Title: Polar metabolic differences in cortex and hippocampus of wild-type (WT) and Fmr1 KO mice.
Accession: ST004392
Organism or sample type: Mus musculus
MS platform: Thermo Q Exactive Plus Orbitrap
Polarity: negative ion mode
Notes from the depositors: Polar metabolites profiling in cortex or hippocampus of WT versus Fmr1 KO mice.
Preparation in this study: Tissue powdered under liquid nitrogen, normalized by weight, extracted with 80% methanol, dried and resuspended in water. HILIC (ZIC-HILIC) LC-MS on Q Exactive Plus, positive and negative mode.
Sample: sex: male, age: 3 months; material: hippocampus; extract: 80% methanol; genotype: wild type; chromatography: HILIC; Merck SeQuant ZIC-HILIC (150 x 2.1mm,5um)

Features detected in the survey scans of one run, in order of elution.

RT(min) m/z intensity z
13.21 99.019 5.7e4 -
13.21 184.062 5.6e4 -
13.21 138.066 5.6e4 -
13.24 145.061 8.4e4 -
13.26 235.079 8.3e4 -
13.31 88.039 4.0e5 -
13.31 175.024 3.7e5 -
13.31 129.091 3.0e5 -
13.31 315.045 5.4e4 -
13.36 124.006 2.9e5 -
13.36 258.157 8.2e4 -
13.43 449.105 1.5e5 -
13.50 83.024 2.7e5 -
13.50 145.051 2.5e5 -
13.50 148.051 1.8e5 -
13.50 91.029 1.7e5 -
13.50 122.035 1.7e5 -
13.50 136.051 1.6e5 -
13.50 134.035 1.5e5 -
13.50 120.056 1.3e5 -
13.50 234.913 1.2e5 -
13.50 92.024 1.2e5 -
13.50 157.051 1.1e5 -
13.50 105.045 1.1e5 -
13.50 107.024 1.1e5 -
13.50 124.050 9.5e4 -
13.50 95.024 8.4e4 -
13.50 93.008 7.7e4 -
13.50 125.035 7.3e4 -
13.50 149.046 7.2e4 -
13.50 144.056 6.1e4 -
13.50 172.062 5.4e4 -
13.50 198.078 5.2e4 -
13.53 107.035 5.4e5 -
13.53 132.056 2.7e5 -
13.53 121.051 1.2e5 -
13.53 108.019 1.1e5 -
13.53 133.051 1.1e5 -
13.53 110.035 7.1e4 -
13.53 202.073 5.4e4 -
13.55 128.034 6.0e5 -
13.55 143.107 3.3e5 -
13.55 121.028 2.5e5 -
13.60 196.976 2.2e5 -
13.60 109.039 1.7e5 -
13.60 265.148 1.5e5 1
13.63 252.924 8.6e4 -
13.65 111.008 2.2e5 -
13.65 187.119 1.3e5 -
13.67 80.964 8.0e4 -
13.70 312.891 5.1e4 -
13.72 121.028 3.1e5 -
13.72 208.934 1.0e5 -
13.75 88.039 4.1e5 -
13.75 220.899 5.1e4 -
13.80 128.034 6.0e5 -
13.87 136.948 5.3e4 -
13.87 549.104 5.3e4 1
13.89 128.034 4.4e5 -
13.92 107.035 4.5e5 -
13.92 109.039 2.8e5 -
13.92 122.035 1.7e5 -
13.92 133.051 9.1e4 -
13.92 93.008 5.9e4 -
13.92 133.040 5.0e4 -
13.97 116.927 1.9e5 -
14.06 88.039 3.9e5 -
14.06 254.982 1.2e5 -
14.09 114.932 1.6e5 -
14.11 109.039 3.6e5 -
14.11 145.050 2.7e5 -
14.11 148.051 2.2e5 -
14.11 157.051 1.2e5 -
14.11 124.050 8.8e4 -
14.11 137.035 7.0e4 -
14.11 160.051 6.5e4 -
14.11 639.312 6.4e4 -
14.16 129.091 3.1e5 -
14.21 143.107 3.2e5 -
14.23 162.959 6.4e4 -
14.28 129.091 2.9e5 -
14.28 94.992 1.5e5 -
14.31 128.034 5.8e5 -
14.35 88.039 4.0e5 -
14.35 109.039 2.4e5 -
14.40 107.036 1.3e5 -
14.43 129.091 2.9e5 -
14.43 186.078 5.1e4 -
14.50 129.091 3.3e5 -
14.50 143.107 3.2e5 -
14.50 90.970 1.5e5 -
14.55 128.034 5.4e5 -
14.55 124.006 2.2e5 -
14.62 96.968 6.3e5 -
14.65 129.091 3.0e5 -
14.70 78.958 5.0e5 -
14.70 83.024 2.2e5 -
14.70 110.035 6.5e4 -
14.82 96.968 6.2e5 -
14.84 166.053 3.1e5 -
